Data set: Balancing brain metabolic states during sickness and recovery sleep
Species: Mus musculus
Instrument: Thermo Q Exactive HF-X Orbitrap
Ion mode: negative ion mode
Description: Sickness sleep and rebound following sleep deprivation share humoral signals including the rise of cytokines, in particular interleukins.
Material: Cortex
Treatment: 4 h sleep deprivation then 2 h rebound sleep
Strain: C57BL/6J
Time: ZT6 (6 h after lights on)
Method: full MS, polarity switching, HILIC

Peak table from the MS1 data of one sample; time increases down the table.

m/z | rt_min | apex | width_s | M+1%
258.9130 | 15.85 | 4.6e6 | 5 | -
115.0764 | 15.85 | 4.5e6 | 15 | -
93.0345 | 15.85 | 4.0e6 | 47 | -
324.8848 | 15.85 | 2.4e6 | 17 | -
116.9285 | 15.85 | 1.1e6 | 27 | -
467.8218 | 15.85 | 1.0e6 | 6 | -
403.8485 | 15.85 | 9.5e5 | 7 | -
456.8309 | 15.85 | 9.5e5 | 6 | -
392.8578 | 15.85 | 8.7e5 | 7 | -
535.7950 | 15.85 | 8.3e5 | 5 | -
566.7949 | 15.85 | 5.5e5 | 8 | -
546.7860 | 15.85 | 5.5e5 | 6 | -
524.8037 | 15.85 | 5.0e5 | 5 | -
544.8131 | 15.85 | 4.9e5 | 7 | -
603.7680 | 15.85 | 4.4e5 | 5 | -
588.7775 | 15.85 | 4.4e5 | 6 | -
581.7858 | 15.85 | 4.2e5 | 6 | -
610.7590 | 15.85 | 4.0e5 | 6 | -
423.8451 | 15.85 | 3.6e5 | 7 | -
412.8541 | 15.85 | 3.5e5 | 6 | -
656.7506 | 15.85 | 3.3e5 | 5 | -
143.1077 | 15.87 | 3.4e6 | 59 | -
218.9205 | 15.87 | 2.9e6 | 9 | -
364.8772 | 15.87 | 2.1e6 | 17 | -
430.8490 | 15.87 | 2.1e6 | 16 | -
399.8489 | 15.87 | 1.8e6 | 8 | 7
346.8667 | 15.87 | 1.6e6 | 8 | -
470.8416 | 15.87 | 1.5e6 | 16 | -
388.8580 | 15.87 | 1.5e6 | 7 | -
298.9055 | 15.87 | 1.5e6 | 19 | -
536.8136 | 15.87 | 1.4e6 | 15 | 46
335.8758 | 15.87 | 1.2e6 | 7 | -
478.8128 | 15.87 | 9.0e5 | 7 | -
366.8629 | 15.87 | 8.5e5 | 8 | -
584.7774 | 15.87 | 8.1e5 | 6 | -
531.7948 | 15.87 | 7.3e5 | 8 | -
414.8396 | 15.87 | 6.8e5 | 6 | -
520.8042 | 15.87 | 6.5e5 | 7 | -
551.7913 | 15.87 | 4.8e5 | 6 | -
342.8953 | 15.87 | 4.6e5 | 18 | -
573.7867 | 15.87 | 4.5e5 | 6 | -
604.7735 | 15.87 | 4.4e5 | 7 | -
599.7687 | 15.87 | 3.5e5 | 7 | -
441.8402 | 15.87 | 3.1e5 | 8 | -
302.8899 | 15.87 | 3.0e5 | 7 | -
672.7600 | 15.87 | 2.9e5 | 7 | -
404.8698 | 15.87 | 2.9e5 | 17 | -
234.9172 | 15.87 | 2.9e5 | 17 | -
716.7235 | 15.87 | 2.9e5 | 6 | -
386.8593 | 15.87 | 2.8e5 | 16 | -
157.1233 | 15.88 | 4.5e6 | 7 | -
452.8311 | 15.88 | 2.0e6 | 9 | -
419.8453 | 15.88 | 1.6e6 | 9 | -
505.8132 | 15.88 | 1.5e6 | 9 | -
320.8854 | 15.88 | 1.5e6 | 14 | -
472.8273 | 15.88 | 1.4e6 | 9 | -
558.7957 | 15.88 | 1.4e6 | 12 | -
525.8096 | 15.88 | 1.3e6 | 10 | -
611.7780 | 15.88 | 8.6e5 | 11 | -
578.7922 | 15.88 | 6.0e5 | 9 | -
194.9058 | 15.88 | 5.2e5 | 11 | -
637.7595 | 15.88 | 4.8e5 | 9 | -
690.7422 | 15.88 | 4.5e5 | 8 | -
660.0909 | 15.88 | 3.4e5 | 11 | -
657.7559 | 15.88 | 3.1e5 | 8 | -
140.9781 | 15.90 | 2.3e6 | 6 | -
631.7744 | 15.90 | 7.0e5 | 12 | -
287.8994 | 15.90 | 6.3e5 | 15 | -
600.7871 | 15.90 | 5.9e5 | 9 | -
340.8813 | 15.92 | 2.0e6 | 15 | -
664.7607 | 15.92 | 1.1e6 | 11 | -
770.7253 | 15.92 | 5.9e5 | 11 | -
647.4393 | 15.92 | 4.9e5 | 9 | -
684.7566 | 15.92 | 3.5e5 | 11 | -
735.4039 | 15.92 | 3.4e5 | 8 | -
427.3511 | 15.92 | 3.3e5 | 12 | 38
96.9882 | 15.94 | 3.5e6 | 6 | -
426.8494 | 15.94 | 2.9e6 | 13 | 4
373.8673 | 15.94 | 2.8e6 | 13 | 8
446.8458 | 15.94 | 2.7e6 | 13 | -
479.8316 | 15.94 | 2.4e6 | 13 | 8
521.8230 | 15.94 | 1.1e6 | 13 | -
691.7610 | 15.94 | 9.5e5 | 10 | -
499.8280 | 15.94 | 9.4e5 | 11 | -
658.7758 | 15.94 | 8.4e5 | 17 | -
453.8501 | 15.94 | 5.8e5 | 11 | -
717.7427 | 15.94 | 5.4e5 | 12 | -
642.7795 | 15.94 | 4.3e5 | 15 | -
718.0833 | 15.94 | 3.1e5 | 8 | -
630.1182 | 15.94 | 3.1e5 | 10 | -
594.7963 | 15.94 | 2.9e5 | 9 | -
393.8635 | 15.96 | 3.0e6 | 13 | 6
585.7964 | 15.96 | 1.5e6 | 12 | 10
638.7788 | 15.96 | 1.5e6 | 10 | 11
605.7928 | 15.96 | 1.0e6 | 11 | -
744.7437 | 15.96 | 7.9e5 | 10 | -
711.7574 | 15.96 | 6.4e5 | 10 | -
532.8139 | 15.96 | 5.9e5 | 11 | -
643.4493 | 15.96 | 5.6e5 | 6 | -
348.3874 | 15.96 | 5.4e5 | 11 | 36
764.7394 | 15.96 | 4.8e5 | 9 | -
401.3695 | 15.96 | 4.8e5 | 11 | -
526.8284 | 15.96 | 4.2e5 | 10 | -
753.4045 | 15.96 | 4.1e5 | 9 | -
731.4139 | 15.96 | 3.6e5 | 6 | -
817.7226 | 15.96 | 3.5e5 | 10 | -
788.7259 | 15.96 | 3.5e5 | 8 | -
590.1271 | 15.96 | 3.0e5 | 6 | -
682.7609 | 15.96 | 2.9e5 | 7 | -
367.8819 | 15.98 | 4.5e6 | 11 | 7
218.9205 | 15.98 | 4.0e6 | 12 | -
140.9781 | 15.98 | 3.7e6 | 4 | -
80.0117 | 15.98 | 2.8e6 | 15 | -
236.9311 | 15.98 | 2.8e6 | 20 | -
612.7969 | 15.98 | 2.6e6 | 10 | -
506.8321 | 15.98 | 1.9e6 | 11 | -
579.8111 | 15.98 | 1.3e6 | 9 | -
718.7621 | 15.98 | 1.1e6 | 9 | -
552.8104 | 15.98 | 1.1e6 | 12 | -
685.7755 | 15.98 | 1.1e6 | 8 | -
824.7269 | 15.98 | 9.8e5 | 9 | -
665.7795 | 15.98 | 9.2e5 | 9 | -
280.9209 | 15.98 | 8.6e5 | 21 | -
632.7933 | 15.98 | 8.5e5 | 8 | -
546.8250 | 15.98 | 8.3e5 | 11 | -
124.0015 | 15.98 | 7.2e5 | 15 | -
700.7618 | 15.98 | 6.5e5 | 7 | -
738.7585 | 15.98 | 5.7e5 | 9 | -
627.7879 | 15.98 | 4.6e5 | 11 | -
484.8503 | 15.98 | 4.3e5 | 11 | -
678.7705 | 15.98 | 4.2e5 | 10 | -
665.4402 | 15.98 | 4.1e5 | 9 | -
736.0832 | 15.98 | 3.8e5 | 8 | -
930.6915 | 15.98 | 3.7e5 | 10 | -
797.7260 | 15.98 | 3.7e5 | 10 | -
766.7355 | 15.98 | 3.3e5 | 8 | -
480.3335 | 15.98 | 3.0e5 | 11 | 64
791.7405 | 15.98 | 3.0e5 | 8 | -
96.9882 | 16.00 | 4.4e6 | 8 | -
440.8604 | 16.00 | 3.2e6 | 11 | 6
206.9498 | 16.00 | 3.0e6 | 11 | -
272.9217 | 16.00 | 1.4e6 | 10 | -
312.9143 | 16.00 | 1.2e6 | 12 | -
145.9835 | 16.00 | 1.1e6 | 11 | -
202.9525 | 16.00 | 5.0e5 | 11 | -
771.4056 | 16.00 | 4.8e5 | 7 | 124
302.9029 | 16.00 | 4.5e5 | 19 | -
749.4138 | 16.00 | 4.1e5 | 8 | -
190.9550 | 16.00 | 3.2e5 | 9 | -
559.8145 | 16.02 | 1.1e6 | 10 | -
368.3836 | 16.02 | 4.0e5 | 11 | 74
94.9905 | 16.03 | 2.3e6 | 10 | -
401.8706 | 16.03 | 7.2e5 | 10 | 25
314.8999 | 16.03 | 5.3e5 | 11 | -
699.7479 | 16.03 | 4.1e5 | 6 | -
673.7662 | 16.03 | 3.8e5 | 7 | -
174.9748 | 16.03 | 3.5e5 | 29 | -
356.9039 | 16.03 | 3.2e5 | 10 | -
719.7440 | 16.03 | 3.0e5 | 7 | -
157.1233 | 16.05 | 4.3e6 | 9 | -
204.9132 | 16.05 | 2.8e6 | 4 | -
487.8188 | 16.05 | 7.1e5 | 7 | -
593.7834 | 16.05 | 5.4e5 | 6 | -
646.7657 | 16.05 | 4.5e5 | 6 | -
620.7837 | 16.05 | 4.0e5 | 4 | -
587.7979 | 16.05 | 3.6e5 | 6 | -
640.7803 | 16.05 | 3.5e5 | 7 | -
529.8099 | 16.05 | 3.3e5 | 4 | -
567.8015 | 16.05 | 3.0e5 | 4 | -
613.7795 | 16.05 | 2.9e5 | 4 | -
693.7627 | 16.05 | 2.8e5 | 4 | -
78.9590 | 16.07 | 2.9e6 | 10 | -
408.8548 | 16.07 | 1.3e6 | 7 | -
401.8505 | 16.07 | 1.0e6 | 6 | -
355.8727 | 16.07 | 1.0e6 | 8 | -
434.8364 | 16.07 | 9.1e5 | 7 | -
375.8689 | 16.07 | 9.0e5 | 8 | -
381.8543 | 16.07 | 7.8e5 | 6 | -
454.8326 | 16.07 | 6.2e5 | 7 | -
628.7713 | 16.07 | 5.7e5 | 6 | -
654.7531 | 16.07 | 3.2e5 | 5 | -
533.7965 | 16.07 | 3.0e5 | 5 | -
407.8359 | 16.07 | 3.0e5 | 5 | -
566.7826 | 16.07 | 2.9e5 | 3 | -
160.9493 | 16.09 | 4.1e6 | 5 | -
416.8419 | 16.09 | 2.6e6 | 7 | -
456.8345 | 16.09 | 9.0e5 | 7 | -
442.8235 | 16.09 | 5.9e5 | 5 | -
522.8062 | 16.09 | 5.4e5 | 7 | -
495.8057 | 16.09 | 4.9e5 | 5 | -
486.8156 | 16.09 | 4.7e5 | 6 | -
552.7875 | 16.09 | 4.0e5 | 7 | -
574.7694 | 16.09 | 4.0e5 | 6 | -
389.8414 | 16.09 | 3.7e5 | 5 | -
383.8562 | 16.09 | 3.2e5 | 5 | -
562.7988 | 16.09 | 2.9e5 | 9 | -
310.8776 | 16.11 | 3.4e6 | 7 | 4
350.8700 | 16.11 | 2.7e6 | 7 | -
380.8512 | 16.11 | 6.4e5 | 7 | -
409.8375 | 16.11 | 6.2e5 | 5 | -
446.8231 | 16.11 | 5.9e5 | 6 | -
363.8598 | 16.11 | 5.5e5 | 5 | -
472.8084 | 16.11 | 5.1e5 | 6 | -
450.8104 | 16.11 | 5.1e5 | 5 | -
538.7803 | 16.11 | 4.6e5 | 5 | -
246.9049 | 16.11 | 4.5e5 | 36 | -
284.8983 | 16.11 | 3.9e5 | 7 | -
314.8795 | 16.11 | 3.5e5 | 6 | -
468.8050 | 16.11 | 3.3e5 | 5 | -
288.8956 | 16.11 | 3.2e5 | 7 | -
178.9340 | 16.13 | 2.8e6 | 8 | -
326.8514 | 16.13 | 2.2e6 | 6 | -
432.8156 | 16.13 | 1.6e6 | 6 | -
366.8439 | 16.13 | 1.5e6 | 6 | -
118.9575 | 16.13 | 1.4e6 | 5 | -
274.8871 | 16.13 | 1.3e6 | 7 | -
340.8587 | 16.13 | 6.1e5 | 7 | -
462.7973 | 16.13 | 3.8e5 | 5 | -
554.7544 | 16.13 | 3.8e5 | 5 | -
502.7897 | 16.13 | 2.8e5 | 5 | -
260.8797 | 16.15 | 3.7e6 | 6 | -
162.9475 | 16.15 | 1.6e6 | 5 | -
382.8180 | 16.15 | 1.2e6 | 6 | -
448.7897 | 16.15 | 1.2e6 | 5 | -
396.8251 | 16.15 | 5.1e5 | 6 | -
262.8778 | 16.15 | 4.9e5 | 6 | -
356.8327 | 16.15 | 4.5e5 | 6 | -
304.8695 | 16.15 | 4.2e5 | 6 | -
296.8947 | 16.15 | 4.2e5 | 9 | -
252.9050 | 16.15 | 3.8e5 | 8 | -
478.7712 | 16.15 | 3.8e5 | 5 | -
504.7565 | 16.15 | 3.6e5 | 3 | -
244.9316 | 16.15 | 3.3e5 | 10 | -
101.0607 | 16.17 | 4.1e6 | 11 | -
342.8253 | 16.17 | 2.1e6 | 6 | -
234.8945 | 16.17 | 1.6e6 | 8 | -
398.7918 | 16.17 | 1.2e6 | 6 | -
464.7636 | 16.17 | 8.9e5 | 5 | -
140.9396 | 16.17 | 5.3e5 | 9 | -
412.7992 | 16.17 | 5.0e5 | 5 | -
344.8236 | 16.17 | 3.8e5 | 6 | -
161.9574 | 16.17 | 3.8e5 | 10 | -
520.7305 | 16.17 | 3.5e5 | 5 | -
334.8508 | 16.17 | 2.9e5 | 8 | -
290.8610 | 16.18 | 1.2e6 | 8 | -
200.9419 | 16.18 | 1.1e6 | 9 | -
480.7377 | 16.18 | 8.1e5 | 7 | -
372.8066 | 16.18 | 4.9e5 | 8 | -
494.7451 | 16.18 | 3.5e5 | 6 | -
536.7044 | 16.18 | 3.3e5 | 6 | -
400.7901 | 16.18 | 3.2e5 | 5 | -
282.8876 | 16.18 | 3.0e5 | 8 | -
482.7355 | 16.18 | 3.0e5 | 6 | -
276.8536 | 16.20 | 3.8e6 | 8 | 3
358.7994 | 16.20 | 2.3e6 | 9 | -
214.9107 | 16.20 | 9.7e5 | 6 | -
320.8434 | 16.20 | 9.2e5 | 8 | -
360.7975 | 16.20 | 6.7e5 | 10 | -
194.9079 | 16.20 | 6.0e5 | 9 | -
416.7639 | 16.20 | 5.0e5 | 8 | -
428.7730 | 16.20 | 4.0e5 | 7 | -
510.7188 | 16.20 | 3.3e5 | 9 | -
420.7999 | 16.20 | 3.2e5 | 10 | -
548.6751 | 16.20 | 3.0e5 | 19 | -
618.6502 | 16.20 | 3.0e5 | 5 | -
115.0764 | 16.22 | 4.5e6 | 16 | -
200.9033 | 16.22 | 1.6e6 | 6 | -
414.7658 | 16.22 | 1.2e6 | 10 | -
496.7118 | 16.22 | 9.9e5 | 9 | -
74.9678 | 16.22 | 5.8e5 | 7 | -
498.7095 | 16.22 | 4.1e5 | 10 | -
596.6685 | 16.22 | 3.1e5 | 9 | -
552.6784 | 16.22 | 3.1e5 | 12 | -
160.9450 | 16.22 | 2.9e5 | 8 | -
78.9590 | 16.24 | 2.6e6 | 6 | -
94.9903 | 16.24 | 2.5e6 | 4 | -
634.6245 | 16.24 | 3.9e5 | 8 | -
160.9533 | 16.24 | 3.3e5 | 16 | -
160.9655 | 16.24 | 3.0e5 | 7 | -
458.7559 | 16.24 | 2.9e5 | 8 | -
101.0607 | 16.26 | 4.4e6 | 33 | -
121.0294 | 16.26 | 4.4e6 | 46 | -
119.0015 | 16.26 | 6.3e5 | 14 | -
262.9037 | 16.26 | 5.2e5 | 14 | -
242.8950 | 16.26 | 2.9e5 | 14 | -
336.8175 | 16.28 | 4.3e6 | 12 | 3
216.9158 | 16.28 | 1.8e6 | 12 | -
177.9313 | 16.28 | 1.6e6 | 10 | -
312.8689 | 16.28 | 1.5e6 | 20 | -
89.0244 | 16.28 | 1.1e6 | 54 | -
254.8717 | 16.28 | 6.5e5 | 11 | -
172.9259 | 16.28 | 5.1e5 | 11 | -
240.8574 | 16.28 | 5.0e5 | 10 | -
536.7302 | 16.28 | 4.6e5 | 12 | -
174.9521 | 16.28 | 4.6e5 | 18 | -
97.9838 | 16.28 | 4.4e5 | 16 | -
183.9652 | 16.28 | 4.1e5 | 15 | -
252.8665 | 16.28 | 4.1e5 | 20 | -
300.8596 | 16.28 | 3.7e5 | 12 | -
570.6502 | 16.28 | 3.2e5 | 11 | -
360.8620 | 16.28 | 3.2e5 | 12 | -
260.9056 | 16.30 | 4.0e6 | 12 | -
250.8684 | 16.30 | 3.4e6 | 21 | -
78.9590 | 16.30 | 2.7e6 | 6 | -
430.7396 | 16.30 | 2.5e6 | 14 | 4
512.6854 | 16.30 | 2.0e6 | 11 | 5
298.8614 | 16.30 | 1.5e6 | 12 | -
436.7737 | 16.30 | 1.4e6 | 12 | 8
398.8177 | 16.30 | 7.4e5 | 11 | -
74.9678 | 16.30 | 7.4e5 | 9 | -
474.7296 | 16.30 | 7.2e5 | 12 | -
612.6422 | 16.30 | 5.6e5 | 11 | -
568.6527 | 16.30 | 4.9e5 | 11 | -
650.5985 | 16.30 | 4.8e5 | 10 | -
210.8819 | 16.30 | 4.5e5 | 11 | -
652.5967 | 16.30 | 3.8e5 | 11 | -
614.6402 | 16.30 | 3.3e5 | 12 | -
306.8349 | 16.32 | 1.7e6 | 20 | -
116.9494 | 16.32 | 4.0e5 | 8 | -
95.9800 | 16.32 | 3.5e5 | 7 | -
160.9455 | 16.32 | 3.3e5 | 11 | -
160.9331 | 16.32 | 3.0e5 | 8 | -
116.9625 | 16.32 | 2.8e5 | 15 | -
94.9903 | 16.33 | 2.4e6 | 7 | -
564.6488 | 16.33 | 5.3e5 | 14 | -
412.8251 | 16.33 | 3.2e5 | 17 | -
488.7370 | 16.35 | 4.4e5 | 17 | -
157.1233 | 16.37 | 4.4e6 | 7 | -
73.0294 | 16.37 | 2.0e6 | 11 | -
112.0515 | 16.37 | 1.3e6 | 152 | -
390.7788 | 16.37 | 3.4e5 | 17 | -
528.6908 | 16.37 | 2.9e5 | 15 | -
87.0451 | 16.39 | 3.3e6 | 35 | -
444.7471 | 16.39 | 7.1e5 | 16 | -
526.6928 | 16.39 | 6.9e5 | 15 | -
102.0559 | 16.39 | 5.7e5 | 340 | -
450.7812 | 16.39 | 4.0e5 | 20 | -
308.8330 | 16.39 | 3.7e5 | 21 | -
115.0764 | 16.41 | 4.6e6 | 10 | -
171.1390 | 16.41 | 1.6e6 | 7 | -
388.7806 | 16.41 | 1.3e6 | 18 | -
350.8247 | 16.41 | 9.9e5 | 20 | -
138.0196 | 16.43 | 3.5e6 | 17 | -
157.1233 | 16.45 | 4.2e6 | 5 | -
540.7004 | 16.45 | 5.6e5 | 7 | 25
128.0352 | 16.47 | 3.2e6 | 17 | -
502.7444 | 16.47 | 1.0e6 | 9 | 17
716.6651 | 16.48 | 3.0e5 | 7 | -
464.7881 | 16.50 | 1.7e6 | 8 | 8
290.8610 | 16.50 | 7.0e5 | 11 | -
678.7088 | 16.50 | 3.8e5 | 9 | -
372.8066 | 16.50 | 3.1e5 | 10 | -
426.8322 | 16.52 | 1.9e6 | 10 | -
174.9519 | 16.52 | 1.1e6 | 11 | -
640.7530 | 16.52 | 6.8e5 | 8 | -
486.7704 | 16.52 | 5.0e5 | 8 | -
662.7353 | 16.52 | 3.1e5 | 9 | -
700.6911 | 16.52 | 2.9e5 | 8 | -
448.8144 | 16.54 | 9.9e5 | 9 | -
234.8944 | 16.54 | 7.4e5 | 16 | -
602.7968 | 16.56 | 9.0e5 | 10 | -
388.8765 | 16.58 | 2.1e6 | 21 | 3
73.0294 | 16.58 | 2.0e6 | 6 | -
624.7789 | 16.58 | 4.7e5 | 11 | -
432.8405 | 16.58 | 3.7e5 | 14 | -
157.1233 | 16.60 | 4.5e6 | 10 | -
93.0345 | 16.60 | 3.9e6 | 9 | -
410.8584 | 16.60 | 1.2e6 | 17 | -
89.0244 | 16.60 | 1.1e6 | 16 | -
116.9284 | 16.60 | 8.9e5 | 12 | -
78.9590 | 16.62 | 3.0e6 | 16 | -
94.9903 | 16.62 | 2.5e6 | 17 | -
96.9695 | 16.62 | 1.6e6 | 30 | -
564.8406 | 16.62 | 1.5e6 | 37 | -
586.8227 | 16.62 | 9.2e5 | 23 | -
608.8048 | 16.62 | 2.8e5 | 18 | -
129.0920 | 16.64 | 2.4e6 | 8 | -
191.0197 | 16.65 | 4.8e5 | 153 | -
740.8057 | 16.65 | 3.1e5 | 36 | -
157.1233 | 16.67 | 4.4e6 | 5 | -
121.0294 | 16.67 | 4.2e6 | 9 | -
196.9385 | 16.67 | 4.0e6 | 12 | -
93.0345 | 16.71 | 3.7e6 | 5 | -
128.0352 | 16.71 | 3.2e6 | 16 | -
94.9904 | 16.71 | 2.2e6 | 3 | -
174.9366 | 16.73 | 5.9e5 | 9 | -
121.0294 | 16.75 | 4.2e6 | 9 | -
73.0294 | 16.75 | 2.0e6 | 11 | -
115.0399 | 16.75 | 9.3e5 | 28 | -
78.9590 | 16.77 | 3.2e6 | 7 | -
570.8486 | 16.77 | 4.1e5 | 52 | -
157.1232 | 16.79 | 4.6e6 | 39 | -
174.9374 | 16.79 | 7.8e5 | 23 | -
394.8843 | 16.79 | 4.9e5 | 42 | -
129.0920 | 16.80 | 2.6e6 | 9 | -
171.1390 | 16.82 | 1.6e6 | 16 | -
94.9806 | 16.84 | 4.5e6 | 5 | -
196.9385 | 16.84 | 3.6e6 | 5 | -
87.0451 | 16.84 | 3.4e6 | 52 | -
143.1076 | 16.84 | 3.2e6 | 5 | -
